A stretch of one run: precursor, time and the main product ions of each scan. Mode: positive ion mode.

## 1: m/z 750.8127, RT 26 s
Ion m/z = 136.939; 218.942; 234.915; 292.875; 308.850; 316.919; 456.882; 472.857; 488.831; 496.901; 554.858; 570.833; 652.835; 750.814
I(rel) = 200; 152; 149; 999; 159; 400; 245; 576; 205; 176; 473; 639; 539; 946

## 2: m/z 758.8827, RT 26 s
Ion m/z = 136.940; 218.943; 234.917; 300.946; 316.920; 398.923; 414.897; 480.926; 496.898; 562.929; 578.902; 594.877; 660.906; 758.884
I(rel) = 160; 267; 135; 404; 659; 221; 112; 515; 300; 267; 691; 188; 300; 999

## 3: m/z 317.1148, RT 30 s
Ion m/z = 136.940; 218.943; 234.916; 257.135; 299.138; 317.114
I(rel) = 999; 363; 142; 50; 80; 767

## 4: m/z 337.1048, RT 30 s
Ion m/z = 94.938; 96.927; 112.897; 114.894; 136.940; 138.941; 140.938; 172.912; 176.875; 178.873; 237.089; 254.911; 277.122; 337.105
I(rel) = 31; 77; 36; 43; 28; 74; 38; 28; 28; 27; 33; 117; 27; 999

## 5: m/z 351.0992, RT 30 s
Ion m/z = 104.992; 112.895; 136.940; 186.996; 195.121; 197.081; 231.140; 252.924; 259.128; 263.089; 268.997; 269.022; 319.144; 351.100
I(rel) = 46; 42; 21; 115; 18; 22; 13; 42; 21; 21; 74; 108; 31; 999

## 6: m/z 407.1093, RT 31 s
Ion m/z = 112.895; 121.066; 144.926; 160.900; 210.873; 264.910; 308.931; 324.909; 325.158; 371.263; 389.263; 389.292; 390.182; 407.111
I(rel) = 138; 143; 71; 163; 120; 135; 104; 96; 64; 91; 93; 93; 245; 999

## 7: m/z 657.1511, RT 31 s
Ion m/z = 345.040; 378.922; 389.029; 425.137; 453.164; 461.148; 575.182; 596.805; 596.834; 597.169; 597.236; 613.160; 621.210; 657.153
I(rel) = 106; 49; 143; 95; 87; 64; 71; 94; 56; 48; 124; 95; 165; 999

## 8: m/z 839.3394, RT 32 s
Ion m/z = 425.135; 453.166; 839.339
I(rel) = 303; 999; 149

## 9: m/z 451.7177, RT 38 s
Ion m/z = 95.086; 161.130; 239.144; 387.290; 392.172; 417.298; 435.169
I(rel) = 229; 298; 999; 231; 233; 480; 490

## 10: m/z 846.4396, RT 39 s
Ion m/z = 119.085; 135.080; 281.137; 397.200; 415.210; 432.237; 846.440
I(rel) = 173; 47; 104; 33; 999; 525; 129

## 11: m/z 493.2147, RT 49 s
Ion m/z = 175.016; 313.118; 321.027; 331.129; 339.037; 377.090; 387.192; 395.102; 433.154; 451.163; 476.299; 493.211
I(rel) = 57; 32; 41; 399; 36; 150; 216; 310; 276; 999; 57; 844

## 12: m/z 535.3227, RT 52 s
Ion m/z = 363.171; 414.954; 437.193; 453.166; 475.147; 475.295; 499.378; 517.388; 533.596; 535.323
I(rel) = 34; 25; 69; 689; 143; 38; 32; 51; 31; 999

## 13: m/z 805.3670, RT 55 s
Ion m/z = 391.167; 407.182; 421.195; 437.192; 805.370
I(rel) = 152; 80; 31; 999; 298

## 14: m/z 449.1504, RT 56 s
Ion m/z = 83.050; 133.064; 163.017; 260.993; 305.248; 337.025; 389.342; 393.086; 403.356; 411.095; 413.341; 431.279; 431.351; 449.146
I(rel) = 48; 41; 111; 95; 90; 626; 207; 999; 57; 42; 323; 48; 456; 978

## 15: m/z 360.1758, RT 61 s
Ion m/z = 105.034; 163.075; 343.154
I(rel) = 166; 999; 105

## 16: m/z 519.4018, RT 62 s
Ion m/z = 104.108; 105.111; 125.001; 184.073; 185.075; 279.232; 389.341; 405.298; 437.192; 455.387; 483.376; 501.317; 501.395; 519.404
I(rel) = 175; 45; 63; 999; 311; 47; 34; 44; 158; 35; 69; 287; 221; 587

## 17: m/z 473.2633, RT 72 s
Ion m/z = 59.063; 437.338; 455.352; 456.377; 473.264
I(rel) = 309; 20; 39; 25; 999

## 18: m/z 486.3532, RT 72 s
Ion m/z = 88.113; 263.237; 299.163; 397.339; 399.248; 405.376; 415.357; 433.331; 433.360; 451.345; 451.378; 469.337; 469.389; 486.352
I(rel) = 833; 55; 65; 60; 147; 238; 340; 63; 165; 64; 267; 115; 186; 999

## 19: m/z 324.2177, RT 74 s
Ion m/z = 121.107; 149.022; 205.083; 263.984; 279.157; 289.164; 324.215
I(rel) = 34; 999; 300; 99; 496; 182; 947

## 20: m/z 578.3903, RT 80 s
Ion m/z = 104.107; 184.073; 451.160; 502.325; 520.338; 561.266; 578.391
I(rel) = 31; 141; 31; 69; 999; 32; 215

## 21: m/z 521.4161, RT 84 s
Ion m/z = 86.097; 104.108; 105.111; 125.000; 184.073; 185.076; 338.277; 503.332; 519.671
I(rel) = 44; 241; 64; 74; 999; 311; 38; 456; 36

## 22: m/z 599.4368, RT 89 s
Ion m/z = 104.107; 184.072; 273.182; 299.139; 459.244; 483.253; 518.320; 525.310; 581.347; 581.434; 581.471; 597.507; 599.438
I(rel) = 215; 17; 30; 7; 12; 8; 18; 8; 49; 7; 7; 18; 999

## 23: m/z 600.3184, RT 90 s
Ion m/z = 89.060; 133.086; 177.112; 221.138; 265.166; 327.201; 371.227; 415.254; 459.248; 518.322; 583.441; 600.324
I(rel) = 119; 297; 169; 57; 34; 40; 48; 999; 60; 137; 121; 101

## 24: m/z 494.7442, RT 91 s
Ion m/z = 104.107; 184.071; 185.077; 216.949; 267.174; 318.252; 374.948; 416.364; 431.380; 441.364; 458.368; 476.383; 477.367; 477.394
I(rel) = 77; 999; 68; 111; 82; 89; 145; 204; 104; 158; 161; 273; 164; 219

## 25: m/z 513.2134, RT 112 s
Ion m/z = 250.984; 457.151; 513.214
I(rel) = 45; 999; 310

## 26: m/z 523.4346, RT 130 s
Ion m/z = 86.096; 104.106; 105.112; 124.998; 184.072; 185.074; 361.297; 391.390; 469.400; 487.411; 505.346; 505.422; 521.680; 523.431
I(rel) = 43; 162; 44; 47; 999; 220; 56; 54; 94; 255; 249; 483; 58; 665

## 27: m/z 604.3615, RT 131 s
Ion m/z = 74.097; 146.979; 291.112; 292.110; 335.100; 341.302; 441.317; 487.277; 531.272; 544.339; 546.353; 587.410; 602.399; 604.362
I(rel) = 185; 18; 17; 19; 15; 20; 19; 88; 40; 24; 244; 14; 13; 999

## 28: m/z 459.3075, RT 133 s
Ion m/z = 279.216; 297.227; 301.208; 315.240; 339.237; 339.275; 357.253; 377.263; 399.301; 399.328; 417.304; 417.343; 441.373; 459.307
I(rel) = 302; 122; 46; 55; 89; 65; 62; 40; 65; 85; 55; 38; 39; 999

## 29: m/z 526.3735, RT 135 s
Ion m/z = 124.999; 184.073; 185.076; 186.077; 327.198; 508.366; 509.184; 526.376
I(rel) = 27; 519; 196; 135; 23; 55; 20; 999

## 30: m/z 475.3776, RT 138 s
Ion m/z = 251.047; 295.193; 307.109; 313.205; 331.217; 355.214; 355.251; 363.173; 373.225; 373.262; 415.270; 419.234; 457.368; 475.378
I(rel) = 49; 999; 36; 481; 77; 276; 94; 97; 88; 33; 38; 51; 40; 360

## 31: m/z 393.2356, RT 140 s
Ion m/z = 88.116; 149.021; 150.026; 151.023; 155.108; 207.172; 255.228; 311.255; 319.196; 333.215; 375.332; 376.261; 377.329; 393.240
I(rel) = 20; 29; 10; 19; 26; 22; 17; 32; 56; 9; 81; 50; 40; 999

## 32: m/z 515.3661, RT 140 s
Ion m/z = 100.115; 113.060; 119.094; 199.145; 247.166; 265.177; 273.181; 291.193; 323.230; 455.191; 497.331; 497.433; 513.735; 515.366
I(rel) = 37; 15; 10; 13; 130; 305; 200; 47; 50; 10; 21; 31; 11; 999

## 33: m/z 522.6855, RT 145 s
Ion m/z = 104.108; 125.000; 184.073; 403.213; 445.266; 463.231; 468.393; 469.408; 477.229; 487.415; 501.373; 504.343; 504.412; 505.428
I(rel) = 240; 106; 999; 404; 81; 66; 66; 166; 67; 68; 197; 426; 138; 86

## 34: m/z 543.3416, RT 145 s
Ion m/z = 104.108; 162.947; 240.098; 341.304; 447.217; 459.220; 477.229; 506.295; 506.360; 507.363; 513.809; 514.313; 541.599; 543.345
I(rel) = 94; 20; 20; 39; 18; 30; 16; 24; 136; 21; 75; 23; 17; 999

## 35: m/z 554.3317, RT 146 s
Ion m/z = 104.107; 146.982; 203.009; 262.081; 341.305; 384.187; 412.201; 443.252; 487.279; 506.292; 537.196; 546.347; 546.405; 554.334
I(rel) = 225; 103; 85; 72; 200; 58; 49; 45; 467; 51; 44; 46; 79; 999

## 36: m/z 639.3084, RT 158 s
Ion m/z = 337.022; 338.026; 394.089; 395.091; 526.183; 527.186; 582.245; 583.248; 639.310
I(rel) = 18; 21; 25; 23; 69; 137; 121; 554; 999

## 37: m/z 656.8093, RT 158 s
Ion m/z = 393.084; 525.178; 527.186; 528.187; 581.241; 582.245; 583.247; 584.251; 637.303; 638.307; 639.309; 640.314; 654.329; 656.808
I(rel) = 48; 84; 66; 60; 429; 123; 256; 353; 939; 244; 378; 999; 126; 190

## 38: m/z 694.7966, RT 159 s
Ion m/z = 59.063; 393.087; 525.185; 581.242; 634.443; 635.297; 637.304; 638.307; 656.278; 665.283; 686.292; 686.794; 694.802
I(rel) = 699; 54; 112; 355; 51; 40; 999; 128; 135; 94; 126; 81; 370

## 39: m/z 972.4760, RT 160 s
Ion m/z = 581.241; 637.304; 638.307; 654.330; 655.334; 972.481
I(rel) = 117; 999; 180; 297; 56; 215

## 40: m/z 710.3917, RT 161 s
Ion m/z = 74.098; 581.224; 581.245; 582.251; 637.302; 638.308; 659.283; 708.093; 710.392
I(rel) = 165; 5; 5; 9; 19; 13; 123; 11; 999

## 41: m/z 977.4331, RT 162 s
Ion m/z = 659.286; 660.290; 977.434
I(rel) = 999; 178; 703

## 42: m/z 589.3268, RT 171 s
Ion m/z = 59.063; 119.082; 553.327; 571.474; 589.327
I(rel) = 334; 15; 10; 16; 999

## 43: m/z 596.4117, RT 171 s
Ion m/z = 137.059; 403.356; 406.376; 427.356; 468.359; 469.363; 525.462; 536.365; 543.364; 543.469; 560.470; 561.487; 578.491; 579.496
I(rel) = 212; 999; 70; 78; 109; 75; 205; 182; 316; 347; 256; 442; 420; 151

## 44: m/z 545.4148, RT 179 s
Ion m/z = 144.944; 165.029; 183.041; 229.002; 247.166; 273.184; 295.223; 321.240; 379.101; 435.167; 443.209; 486.264; 527.409; 545.417
I(rel) = 12; 19; 36; 125; 17; 32; 21; 55; 15; 336; 14; 22; 74; 999

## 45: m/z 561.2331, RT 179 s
Ion m/z = 57.074; 104.111; 149.129; 223.169; 279.230; 289.156; 431.349; 457.329; 477.390; 501.126; 501.290; 502.294; 543.477; 561.236
I(rel) = 9; 11; 10; 19; 17; 11; 9; 9; 14; 14; 19; 65; 58; 999

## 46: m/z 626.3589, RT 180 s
Ion m/z = 88.079; 88.112; 167.072; 433.367; 539.256; 566.364; 591.495; 608.428; 609.389; 609.434; 626.358
I(rel) = 8; 278; 49; 153; 10; 125; 22; 15; 100; 37; 999

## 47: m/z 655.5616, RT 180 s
Ion m/z = 59.062; 337.019; 526.176; 554.272; 581.244; 582.242; 620.296; 637.303; 638.307; 639.306; 655.561
I(rel) = 98; 58; 109; 43; 65; 387; 90; 154; 999; 46; 782

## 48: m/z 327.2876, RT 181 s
Ion m/z = 77.040; 98.984; 152.062; 153.069; 174.993; 175.015; 215.025; 228.094; 229.102; 233.035; 250.999; 251.046; 295.263; 327.291
I(rel) = 201; 999; 643; 589; 690; 146; 534; 245; 139; 336; 685; 478; 189; 982

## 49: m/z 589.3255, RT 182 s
Ion m/z = 59.062; 589.326
I(rel) = 359; 999

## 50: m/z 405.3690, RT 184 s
Ion m/z = 59.063; 81.075; 109.100; 119.085; 195.123; 209.150; 233.232; 241.017; 293.248; 405.372
I(rel) = 22; 6; 73; 8; 29; 20; 11; 76; 12; 999

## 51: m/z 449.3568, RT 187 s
Ion m/z = 104.992; 243.017; 315.221; 361.093; 367.282; 385.347; 389.258; 389.340; 407.259; 413.333; 417.156; 431.351; 431.391; 449.360
I(rel) = 39; 65; 37; 24; 367; 22; 206; 22; 109; 20; 21; 60; 70; 999

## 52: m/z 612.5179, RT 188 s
Ion m/z = 261.223; 279.232; 297.242; 315.253; 487.056; 499.089; 531.477; 552.211; 552.319; 559.469; 577.484; 594.454; 595.492; 612.514
I(rel) = 80; 999; 395; 254; 110; 65; 97; 66; 64; 264; 550; 70; 593; 950

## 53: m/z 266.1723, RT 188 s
Ion m/z = 122.031; 149.022; 150.027; 231.134; 266.170
I(rel) = 13; 297; 412; 47; 999

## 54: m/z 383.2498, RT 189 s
Ion m/z = 301.139; 323.225; 341.236; 359.246; 383.254
I(rel) = 33; 999; 439; 57; 330

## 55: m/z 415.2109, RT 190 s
Ion m/z = 95.050; 119.085; 132.100; 177.093; 205.119; 245.223; 303.151; 310.283; 330.246; 333.284; 355.112
I(rel) = 46; 999; 73; 84; 68; 74; 137; 167; 230; 86; 119

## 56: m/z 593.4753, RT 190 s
Ion m/z = 251.043; 279.234; 307.112; 323.223; 339.252; 343.224; 363.171; 419.233; 475.298; 558.461; 575.470; 575.492; 576.471; 593.472
I(rel) = 71; 36; 70; 37; 47; 67; 226; 125; 168; 144; 100; 34; 111; 999

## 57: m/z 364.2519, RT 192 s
Ion m/z = 57.074; 95.085; 151.093; 253.252; 255.260; 273.273; 323.226; 327.291; 328.296; 329.296; 341.235; 347.306; 359.245; 364.251
I(rel) = 87; 45; 44; 94; 174; 50; 762; 97; 52; 999; 414; 583; 57; 84

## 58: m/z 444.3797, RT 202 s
Ion m/z = 59.062; 88.115; 156.102; 311.292; 323.228; 324.229; 325.307; 337.183; 341.236; 342.240; 381.371; 384.245; 395.313; 444.374
I(rel) = 999; 117; 155; 678; 338; 873; 245; 128; 108; 373; 292; 221; 231; 675

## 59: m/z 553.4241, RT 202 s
Ion m/z = 104.107; 124.999; 184.073; 185.077; 274.190; 419.183; 535.395; 535.478; 551.636
I(rel) = 187; 50; 999; 209; 55; 90; 560; 61; 98

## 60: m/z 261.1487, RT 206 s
Ion m/z = 98.975; 99.980; 139.999; 141.006; 159.033; 160.001; 160.034; 177.009; 178.016; 178.046; 201.060; 201.104
I(rel) = 999; 207; 217; 479; 401; 131; 172; 122; 31; 153; 98; 33

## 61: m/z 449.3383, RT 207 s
Ion m/z = 59.063; 59.091; 149.023; 156.134; 305.273; 367.285; 431.372
I(rel) = 999; 47; 514; 63; 88; 72; 252

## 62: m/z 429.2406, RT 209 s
Ion m/z = 59.062; 165.092; 205.123; 309.207; 310.281; 429.238
I(rel) = 19; 66; 9; 11; 75; 999

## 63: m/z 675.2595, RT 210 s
Ion m/z = 324.190; 337.203; 546.317; 615.425; 617.380; 633.443; 673.102; 675.259
I(rel) = 8; 8; 7; 115; 30; 11; 15; 999

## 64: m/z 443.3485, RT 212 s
Ion m/z = 143.081; 305.288; 309.213; 323.226; 339.008; 341.234; 357.012; 383.172; 383.245; 394.339; 394.354; 415.358; 425.377; 443.347
I(rel) = 11; 13; 21; 139; 31; 53; 12; 33; 35; 12; 11; 15; 11; 999

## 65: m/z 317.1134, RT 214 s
Ion m/z = 98.978; 196.919; 225.100; 227.122; 240.125; 241.097; 256.963; 274.973; 283.106; 283.120; 299.143; 317.113
I(rel) = 130; 170; 121; 61; 94; 94; 999; 425; 68; 68; 732; 664

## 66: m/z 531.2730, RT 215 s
Ion m/z = 119.085; 133.064; 235.146; 243.100; 279.126; 307.117; 397.200; 411.180; 433.150; 471.188; 513.428; 513.453; 531.273
I(rel) = 603; 150; 30; 58; 27; 45; 86; 65; 20; 21; 29; 40; 999

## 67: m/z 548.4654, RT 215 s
Ion m/z = 119.084; 133.064; 135.120; 137.131; 233.183; 251.198; 268.998; 279.232; 513.426; 513.451; 531.258; 531.278; 531.442; 548.466
I(rel) = 221; 54; 62; 49; 57; 429; 61; 586; 190; 122; 64; 128; 999; 550

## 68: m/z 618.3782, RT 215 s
Ion m/z = 88.078; 88.112; 119.084; 531.277; 618.379
I(rel) = 30; 337; 11; 146; 999

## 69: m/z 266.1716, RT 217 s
Ion m/z = 59.050; 98.976; 121.027; 122.038; 149.024; 150.027; 164.963; 192.961; 266.173
I(rel) = 19; 25; 62; 28; 555; 572; 97; 52; 999

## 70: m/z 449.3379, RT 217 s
Ion m/z = 59.062; 389.304; 417.328; 431.353; 432.887
I(rel) = 999; 75; 232; 413; 39

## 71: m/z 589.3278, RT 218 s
Ion m/z = 59.065; 259.137; 277.144; 291.167; 295.149; 317.188; 403.351; 426.332; 529.149; 529.365; 557.439; 571.481; 571.512; 589.326
I(rel) = 105; 15; 32; 16; 33; 34; 19; 64; 22; 11; 11; 92; 11; 999

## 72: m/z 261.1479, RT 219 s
Ion m/z = 98.976; 99.979; 116.987; 140.001; 141.003; 158.996; 159.033; 159.998; 160.037; 178.958; 200.057; 201.023; 201.062; 220.098
I(rel) = 999; 321; 35; 265; 225; 119; 245; 119; 215; 87; 55; 41; 179; 43

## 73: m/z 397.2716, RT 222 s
Ion m/z = 100.112; 119.084; 135.079; 155.030; 163.149; 173.041; 233.150; 285.160; 298.306; 319.300; 337.083; 337.243; 337.307; 355.246
I(rel) = 703; 479; 198; 425; 218; 999; 87; 912; 98; 406; 209; 887; 104; 107

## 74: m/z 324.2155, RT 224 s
Ion m/z = 57.072; 88.112; 115.073; 121.033; 149.022; 205.084; 206.089; 263.985; 279.159; 324.216
I(rel) = 30; 37; 42; 43; 880; 372; 84; 127; 444; 999

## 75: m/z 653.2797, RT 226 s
Ion m/z = 329.098; 353.002; 409.067; 413.274; 485.097; 485.107; 541.160; 580.272; 593.387; 597.217; 597.304; 636.329; 653.279
I(rel) = 45; 10; 47; 18; 29; 13; 183; 123; 35; 262; 21; 332; 999

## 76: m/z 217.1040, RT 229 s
Ion m/z = 54.989; 83.050; 98.975; 128.062; 129.071; 132.989; 155.069; 155.079; 156.929; 157.016; 159.033; 173.081; 175.026; 217.105
I(rel) = 14; 13; 162; 16; 22; 22; 47; 18; 20; 119; 20; 50; 38; 999

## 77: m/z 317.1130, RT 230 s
Ion m/z = 88.112; 98.975; 170.102; 198.116; 214.955; 242.105; 256.896; 256.933; 256.963; 257.000; 271.148; 274.976; 299.136; 317.114
I(rel) = 56; 96; 67; 73; 123; 134; 124; 83; 999; 62; 92; 299; 606; 938

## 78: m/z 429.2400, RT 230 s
Ion m/z = 59.060; 88.116; 90.064; 123.120; 165.092; 309.054; 310.284; 327.074; 368.921; 380.320; 394.385; 401.341; 412.383; 429.238
I(rel) = 6; 14; 6; 7; 61; 7; 11; 15; 8; 16; 21; 21; 25; 999

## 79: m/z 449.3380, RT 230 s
Ion m/z = 59.063; 361.309; 389.338; 417.332; 431.352
I(rel) = 999; 37; 45; 56; 34

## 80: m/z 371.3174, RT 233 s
Ion m/z = 57.073; 71.087; 73.048; 83.050; 101.060; 111.044; 129.054; 147.064; 241.180; 259.190; 266.997; 354.343; 355.069; 371.314
I(rel) = 121; 79; 158; 78; 201; 284; 999; 328; 156; 236; 271; 112; 432; 772

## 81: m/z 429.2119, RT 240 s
Ion m/z = 88.113; 118.117; 165.092; 175.121; 204.957; 309.282; 310.285; 317.085; 411.349; 412.219; 429.210
I(rel) = 23; 24; 53; 25; 13; 9; 44; 158; 22; 11; 999

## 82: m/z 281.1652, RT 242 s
Ion m/z = 121.029; 122.031; 149.023; 150.026; 151.028; 206.091; 207.090; 281.164
I(rel) = 42; 32; 486; 764; 999; 43; 132; 136

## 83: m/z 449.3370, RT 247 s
Ion m/z = 59.063; 413.364; 431.382; 449.333
I(rel) = 999; 39; 40; 444

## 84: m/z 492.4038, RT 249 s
Ion m/z = 100.112; 102.128; 251.047; 307.109; 363.171; 419.232; 475.199; 475.294; 492.404
I(rel) = 37; 999; 129; 190; 386; 286; 40; 498; 542

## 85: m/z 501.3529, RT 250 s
Ion m/z = 110.035; 111.090; 148.012; 149.019; 375.966; 414.306; 441.289; 499.743; 501.354
I(rel) = 5; 5; 134; 9; 15; 18; 29; 6; 999

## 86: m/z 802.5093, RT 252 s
Ion m/z = 59.062; 184.074; 317.109; 619.468; 742.329; 742.525; 743.454; 743.470; 784.537; 784.589; 802.510
I(rel) = 60; 52; 6; 16; 17; 43; 43; 17; 45; 36; 999

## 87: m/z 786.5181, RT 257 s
Ion m/z = 59.063; 184.072; 193.121; 396.295; 483.243; 617.306; 645.483; 701.400; 726.396; 727.173; 742.393; 783.972; 784.051; 786.514
I(rel) = 81; 146; 8; 8; 6; 10; 7; 17; 7; 7; 7; 8; 10; 999

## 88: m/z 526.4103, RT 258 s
Ion m/z = 88.112; 133.063; 133.085; 177.090; 327.180; 464.823; 473.434; 491.445; 509.390; 526.410
I(rel) = 34; 110; 29; 816; 237; 39; 46; 59; 60; 999

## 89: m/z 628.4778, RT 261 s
Ion m/z = 104.107; 119.085; 133.064; 177.090; 415.233; 423.385; 485.347; 569.357; 611.430; 611.472; 626.460; 628.477
I(rel) = 19; 15; 25; 341; 56; 22; 11; 264; 43; 39; 16; 999

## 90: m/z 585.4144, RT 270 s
Ion m/z = 160.087; 177.090; 178.093; 297.121; 298.126; 299.136; 365.276; 371.205; 372.209; 442.325; 525.351; 567.424; 585.411
I(rel) = 6; 62; 33; 6; 16; 23; 5; 5; 11; 5; 5; 11; 999

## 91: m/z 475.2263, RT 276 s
Ion m/z = 147.019; 148.023; 149.025; 165.030; 167.038; 229.003; 307.039; 362.101; 363.102; 363.189; 417.157; 418.163; 419.163; 475.227
I(rel) = 94; 35; 39; 56; 40; 46; 32; 35; 95; 53; 73; 297; 999; 650

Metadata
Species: Homo sapiens
Preparation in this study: Serum lipid extraction.
Study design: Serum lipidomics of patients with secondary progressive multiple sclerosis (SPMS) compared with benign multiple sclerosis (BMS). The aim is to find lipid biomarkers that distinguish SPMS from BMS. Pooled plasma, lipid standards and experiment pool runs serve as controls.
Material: serum
Clinical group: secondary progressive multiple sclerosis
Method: LC-QTOF positive mode
Project: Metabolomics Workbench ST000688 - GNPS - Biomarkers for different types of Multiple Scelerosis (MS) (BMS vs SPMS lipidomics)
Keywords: Metabolomics Workbench, ST000688, MS analysis
